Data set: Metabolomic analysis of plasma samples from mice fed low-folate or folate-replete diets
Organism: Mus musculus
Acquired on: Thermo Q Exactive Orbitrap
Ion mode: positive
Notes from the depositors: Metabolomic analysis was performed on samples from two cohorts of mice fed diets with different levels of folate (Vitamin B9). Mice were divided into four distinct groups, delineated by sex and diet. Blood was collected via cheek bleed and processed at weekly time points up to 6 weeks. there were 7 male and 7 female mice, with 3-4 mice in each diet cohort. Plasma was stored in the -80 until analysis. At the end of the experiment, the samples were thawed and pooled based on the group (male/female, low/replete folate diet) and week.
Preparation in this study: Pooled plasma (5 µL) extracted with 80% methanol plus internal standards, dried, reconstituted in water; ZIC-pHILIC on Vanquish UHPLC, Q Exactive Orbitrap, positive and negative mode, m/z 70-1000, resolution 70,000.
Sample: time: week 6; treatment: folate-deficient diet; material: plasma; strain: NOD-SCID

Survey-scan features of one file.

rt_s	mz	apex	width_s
431	251.047	8.8e4	12
431	163.075	8.5e4	6
431	84.620	7.7e4	19
432	870.417	4.5e5	26
432	159.113	2.4e5	18
432	212.174	2.4e5	15
432	262.091	2.0e5	12
432	356.218	1.9e5	15
432	273.041	1.8e5	10
432	84.508	1.5e5	10
432	221.034	1.4e5	11
432	198.112	1.3e5	11
432	142.098	1.2e5	56
432	879.429	1.1e5	8
432	84.396	1.0e5	31
432	234.072	9.2e4	10
432	76.088	8.9e4	8
432	317.111	5.8e4	8
433	162.050	6.1e5	14
433	911.184	3.5e5	30
433	500.296	3.3e5	19
433	96.081	2.1e5	13
433	373.137	1.6e5	17
433	800.614	1.2e5	19
433	171.089	1.1e5	12
433	175.090	1.1e5	64
433	416.028	9.2e4	11
435	834.816	6.8e5	13
435	854.840	2.4e5	7
435	227.139	2.2e5	18
435	971.143	2.1e5	10
435	80.049	1.4e5	18
435	878.887	1.4e5	11
435	301.111	1.2e5	10
435	298.161	7.3e4	10
436	763.868	4.3e5	20
436	926.906	2.1e5	24
436	870.274	2.0e5	32
436	547.634	1.3e5	17
436	735.260	1.3e5	13
436	110.071	1.2e5	20
436	985.140	1.2e5	13
436	815.632	1.1e5	39
436	205.082	1.1e5	13
436	73.078	9.7e4	8
437	763.993	6.2e5	17
437	927.018	4.5e5	21
437	876.773	3.3e5	13
437	986.247	1.5e5	13
437	210.899	8.4e4	11
437	97.014	6.6e4	14
438	927.462	6.8e5	27
438	260.113	6.4e5	13
438	927.574	6.3e5	25
438	927.796	4.3e5	15
438	873.851	3.9e5	32
438	781.754	1.4e5	7
438	878.927	1.4e5	19
438	97.030	9.0e4	6
438	212.115	8.9e4	10
439	764.244	7.2e5	23
439	304.102	2.0e5	7
439	855.268	1.3e5	10
439	964.469	9.4e4	8
439	96.998	7.7e4	12
440	876.884	3.6e5	25
440	781.628	2.1e5	14
440	927.907	2.1e5	29
440	175.071	1.5e5	12
440	547.300	1.2e5	17
440	878.554	1.1e5	11
440	382.877	1.1e5	6
440	158.081	8.7e4	6
440	171.109	7.8e4	10
442	764.369	5.1e5	31
442	322.054	3.1e5	15
442	764.744	2.8e5	10
442	127.050	1.6e5	11
442	985.475	1.2e5	5
443	893.576	4.9e5	20
443	927.685	3.5e5	38
443	876.661	2.3e5	50
443	158.045	1.7e5	8
443	304.175	1.7e5	17
444	871.561	1.4e5	18
444	283.682	1.2e5	15
444	120.102	1.1e5	8
444	866.703	1.0e5	8
444	208.155	8.3e4	10
445	893.433	7.2e5	38
445	910.683	5.0e5	15
445	764.620	3.0e5	8
445	116.084	1.9e5	7
445	854.698	1.6e5	6
445	155.010	1.5e5	10
445	99.055	9.7e4	19
446	117.068	5.1e5	5
446	116.077	2.9e5	11
446	217.118	2.4e5	23
446	121.087	2.3e5	12
446	116.062	1.8e5	10
446	194.048	1.8e5	14
446	835.217	1.5e5	14
446	144.102	1.4e5	26
446	197.129	1.3e5	50
446	878.999	1.2e5	10
446	225.033	1.1e5	10
448	892.716	5.9e5	30
448	219.019	5.7e5	13
448	122.080	2.7e5	7
448	873.993	2.5e5	38
448	969.585	2.3e5	6
448	498.281	2.3e5	13
448	969.471	2.1e5	6
448	877.106	2.1e5	18
448	963.803	1.4e5	14
448	814.626	1.2e5	21
448	452.321	7.2e4	11
449	138.053	3.7e5	11
449	333.172	2.8e5	15
449	371.122	2.3e5	10
449	166.048	1.9e5	10
449	763.743	1.8e5	13
449	231.134	1.3e5	13
449	297.079	1.1e5	6
449	107.595	8.2e4	12
449	97.030	7.9e4	12
450	872.706	4.6e5	23
450	157.097	3.0e5	14
450	221.017	2.7e5	13
450	177.087	2.0e5	14
450	964.137	1.2e5	17
451	892.574	3.0e5	13
451	116.063	2.1e5	6
451	116.081	2.1e5	11
451	737.252	1.9e5	11
451	896.286	1.6e5	17
452	834.916	4.4e5	32
452	967.136	2.2e5	11
452	585.794	2.1e5	27
452	122.088	1.9e5	10
452	967.019	1.9e5	11
452	879.096	1.6e5	21
452	107.607	1.1e5	12
452	107.632	9.3e4	10
454	116.038	5.8e5	17
454	871.926	4.5e5	8
454	969.364	3.8e5	19
454	876.553	3.0e5	17
454	224.113	1.8e5	13
454	328.162	1.7e5	14
454	781.376	1.6e5	5
454	128.071	1.3e5	36
454	234.072	9.6e4	5
455	834.516	3.4e5	10
455	217.155	3.3e5	13
455	211.105	1.6e5	11
455	972.254	1.5e5	7
455	107.620	1.1e5	7
456	794.210	2.0e5	7
456	963.692	1.7e5	20
456	453.234	1.7e5	10
456	434.038	1.0e5	19
457	783.756	6.6e5	12
457	872.025	6.0e5	8
457	783.381	4.3e5	12
457	215.175	3.4e5	13
457	968.027	2.5e5	21
457	872.225	2.4e5	12
457	893.719	2.3e5	50
457	261.121	1.1e5	9
457	704.577	9.3e4	10
458	784.133	2.4e5	18
458	895.435	2.0e5	15
458	877.218	1.9e5	24
458	126.091	1.3e5	17
460	971.141	5.5e5	30
460	175.058	3.3e5	11
460	966.691	2.9e5	7
460	876.883	2.7e5	7
460	835.017	2.6e5	14
460	289.139	2.0e5	15
460	860.624	1.6e5	10
460	113.035	1.5e5	10
460	84.285	1.4e5	39
460	107.608	1.2e5	9
460	87.399	1.2e5	26
460	248.027	1.0e5	8
460	173.137	8.6e4	12
461	872.126	3.4e5	42
461	204.063	3.3e5	12
461	892.572	3.2e5	5
461	973.251	2.1e5	17
461	798.252	2.0e5	15
461	223.108	1.6e5	6
461	193.095	1.4e5	19
462	118.065	5.8e5	14
462	783.631	5.2e5	19
462	144.096	3.2e5	14
462	783.256	2.4e5	12
462	807.276	1.5e5	12
463	783.881	4.9e5	15
463	219.134	4.4e5	11
463	121.065	3.9e5	12
463	95.049	2.3e5	12
463	129.092	1.9e5	11
463	876.995	1.3e5	8
463	416.028	8.5e4	7
464	794.390	5.9e5	7
464	875.630	5.6e5	23
464	972.143	3.6e5	7
464	797.249	3.3e5	18
464	173.081	3.3e5	15
464	137.060	3.0e5	13
464	91.054	3.0e5	12
464	860.723	2.4e5	11
464	183.078	1.6e5	11
464	362.138	1.1e5	13
465	971.030	7.2e5	12
465	969.252	4.1e5	32
465	875.828	2.6e5	38
467	146.081	6.7e5	12
467	236.073	5.1e5	61
467	794.299	5.0e5	29
467	107.632	1.2e5	15
468	874.030	4.7e5	23
468	966.914	3.4e5	10
468	874.828	2.7e5	25
468	212.078	1.2e5	6
469	794.026	3.9e5	33
469	871.522	2.6e5	8
469	967.030	1.9e5	15
469	963.912	1.9e5	17
469	986.369	1.5e5	13
469	212.112	1.4e5	13
469	384.221	9.7e4	11
470	968.140	6.2e5	24
470	871.825	5.0e5	41
470	423.183	3.0e5	57
470	960.801	2.2e5	6
471	972.587	4.9e5	14
471	966.804	3.0e5	23
471	826.324	1.8e5	8
471	382.876	1.1e5	11
473	794.481	5.3e5	11
473	963.583	3.1e5	12
473	646.645	2.8e5	11
473	676.219	2.6e5	6
473	876.026	2.5e5	21
473	212.082	2.2e5	8
473	873.032	1.8e5	12
473	212.175	1.8e5	12
473	869.225	1.7e5	13
473	291.118	1.5e5	18
474	875.530	6.3e5	26
474	971.250	3.9e5	24
474	972.697	2.8e5	42
474	972.917	2.4e5	19
474	252.048	2.3e5	46
474	972.032	2.1e5	10
475	445.165	5.7e5	58
475	794.118	5.1e5	14
475	551.800	2.0e5	25
476	970.030	7.0e5	10
476	163.110	5.9e5	11
476	735.395	4.8e5	32
476	764.495	4.4e5	8
476	794.208	4.2e5	27
476	871.625	4.2e5	16
476	874.930	4.1e5	19
476	874.131	4.0e5	24
476	224.113	3.5e5	19
476	161.092	2.9e5	10
476	834.716	2.7e5	14
476	262.129	1.9e5	18
476	190.050	1.3e5	13
477	871.725	5.5e5	14
477	218.114	2.6e5	12
477	144.066	1.8e5	15
477	142.134	1.4e5	10
479	875.031	6.8e5	27
479	206.102	3.3e5	17
479	405.199	2.2e5	46
479	871.132	1.9e5	19
480	875.728	3.7e5	19
480	162.166	3.7e5	14
480	736.398	2.5e5	39
480	552.050	2.3e5	38
480	929.490	2.3e5	10
480	251.054	2.3e5	62
480	321.115	1.8e5	10
481	674.762	4.2e5	12
481	674.807	3.0e5	12
481	971.364	2.4e5	6
482	875.430	6.8e5	23
482	315.082	4.7e5	12
482	972.367	3.9e5	24
482	676.355	3.7e5	8
482	972.809	2.9e5	23
482	134.081	2.3e5	18
482	215.139	2.1e5	23
483	266.111	5.0e5	17
483	128.954	3.8e5	37
485	743.642	7.2e5	13
485	874.632	3.1e5	7
485	743.840	2.9e5	12
485	743.944	2.6e5	11
486	708.418	6.4e5	12
486	735.729	5.9e5	42
486	212.103	4.0e5	26
486	971.249	2.4e5	10
486	871.528	1.5e5	8
486	874.330	1.3e5	10
487	676.265	5.6e5	19
487	782.726	4.7e5	12
487	646.950	3.5e5	8
487	793.935	2.9e5	11
487	303.118	1.8e5	6
487	344.134	1.7e5	7
488	826.323	2.2e5	8
488	204.056	1.8e5	12
488	824.712	1.5e5	12
488	781.555	1.5e5	15
488	193.095	1.3e5	38
489	708.515	4.4e5	16
489	706.797	2.0e5	10
491	743.490	4.3e5	19
492	743.591	7.0e5	9
492	708.325	5.2e5	13
492	803.349	4.1e5	10
492	197.090	3.6e5	12
492	646.733	3.1e5	8
492	781.197	2.2e5	20
492	123.040	1.8e5	84
492	675.217	1.8e5	18
492	391.960	1.5e5	23
492	783.462	1.5e5	11
493	676.128	7.0e5	20
493	173.092	6.3e5	15
493	708.134	6.0e5	9
493	148.097	4.6e5	14
493	112.076	2.2e5	13
493	783.042	2.2e5	13
493	142.134	1.6e5	27
493	74.024	1.4e5	6
494	743.792	5.5e5	9
494	123.055	1.6e5	17
495	782.831	4.3e5	41
495	676.356	4.1e5	13
495	826.046	3.4e5	20
495	708.040	2.0e5	11
495	822.908	1.6e5	11
495	520.776	1.6e5	18
495	212.112	1.3e5	7
495	369.351	1.2e5	11
495	204.009	1.1e5	7
496	675.992	6.9e5	9
496	706.703	1.8e5	9
496	172.067	1.5e5	7
496	136.022	1.4e5	26
496	210.017	1.2e5	5
498	708.183	5.0e5	11
498	826.213	4.5e5	8
498	782.673	4.3e5	7
498	646.777	3.7e5	19
498	853.308	2.8e5	9
498	743.440	2.5e5	12
498	929.236	2.0e5	12
498	646.645	1.9e5	11
498	875.925	1.9e5	14
499	781.304	4.5e5	18
499	743.840	4.5e5	7
499	676.036	3.9e5	25
499	213.000	3.3e5	9
499	758.829	2.0e5	6
500	674.899	4.5e5	18
500	520.275	2.5e5	18
500	212.081	2.2e5	41
500	303.118	1.2e5	8
501	743.740	6.0e5	19
501	674.716	3.3e5	19
501	988.923	3.0e5	5
501	706.798	2.5e5	8
501	269.111	1.8e5	6
501	89.079	1.4e5	11
502	782.779	4.4e5	24
502	826.101	3.9e5	38
502	396.916	1.8e5	50
502	764.118	1.7e5	11
502	370.158	1.5e5	12
504	676.082	7.1e5	12
504	708.325	6.5e5	20
504	708.229	6.2e5	19
504	803.466	3.8e5	13
504	782.620	3.7e5	25
504	803.172	3.4e5	28
504	743.892	3.1e5	17
504	853.369	2.9e5	13
504	742.086	2.8e5	14
504	988.811	2.7e5	20
